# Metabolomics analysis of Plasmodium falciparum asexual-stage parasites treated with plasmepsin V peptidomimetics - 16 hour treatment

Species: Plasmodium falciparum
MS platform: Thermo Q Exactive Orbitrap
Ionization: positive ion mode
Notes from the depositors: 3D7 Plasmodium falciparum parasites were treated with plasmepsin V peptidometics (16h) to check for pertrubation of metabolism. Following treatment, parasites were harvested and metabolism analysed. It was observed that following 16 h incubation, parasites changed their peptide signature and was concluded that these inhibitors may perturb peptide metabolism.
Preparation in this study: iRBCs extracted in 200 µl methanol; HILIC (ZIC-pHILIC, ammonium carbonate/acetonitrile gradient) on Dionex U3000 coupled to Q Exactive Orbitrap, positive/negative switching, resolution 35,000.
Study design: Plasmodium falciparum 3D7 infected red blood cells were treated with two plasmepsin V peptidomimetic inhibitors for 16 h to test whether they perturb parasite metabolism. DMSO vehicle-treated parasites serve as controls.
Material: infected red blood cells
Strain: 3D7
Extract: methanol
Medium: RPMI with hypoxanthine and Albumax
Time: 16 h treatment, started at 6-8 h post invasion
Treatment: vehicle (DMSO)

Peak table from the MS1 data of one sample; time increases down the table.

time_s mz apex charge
868 351.249 8.1e4 -
868 284.221 4.3e4 -
869 224.026 4.0e5 -
869 184.046 3.7e5 -
869 110.071 3.3e5 -
869 263.087 1.9e5 -
869 157.074 1.6e5 -
869 244.201 1.3e5 -
869 184.134 1.3e5 -
869 171.149 1.2e5 -
869 196.031 1.1e5 -
869 306.129 1.1e5 -
869 259.985 1.1e5 -
869 373.233 1.0e5 -
869 237.108 1.0e5 -
869 132.060 9.9e4 -
869 384.149 8.9e4 -
869 168.862 8.6e4 -
869 132.102 4.1e4 -
869 100.112 1.2e5 -
869 195.122 1.0e5 -
869 229.181 9.4e4 -
869 250.808 9.1e4 -
869 340.225 8.2e4 -
869 231.098 4.5e4 -
870 335.860 7.0e4 -
871 189.123 9.5e4 -
871 497.198 8.6e4 -
871 430.229 8.5e4 -
871 195.036 7.7e4 -
871 270.118 6.9e4 -
872 209.069 1.1e5 -
872 472.375 7.7e4 -
872 357.282 7.7e4 -
872 200.102 6.8e4 -
872 156.101 6.4e4 -
872 247.166 3.9e4 -
873 229.129 6.3e4 -
874 186.106 4.2e4 -
875 215.618 2.0e5 2
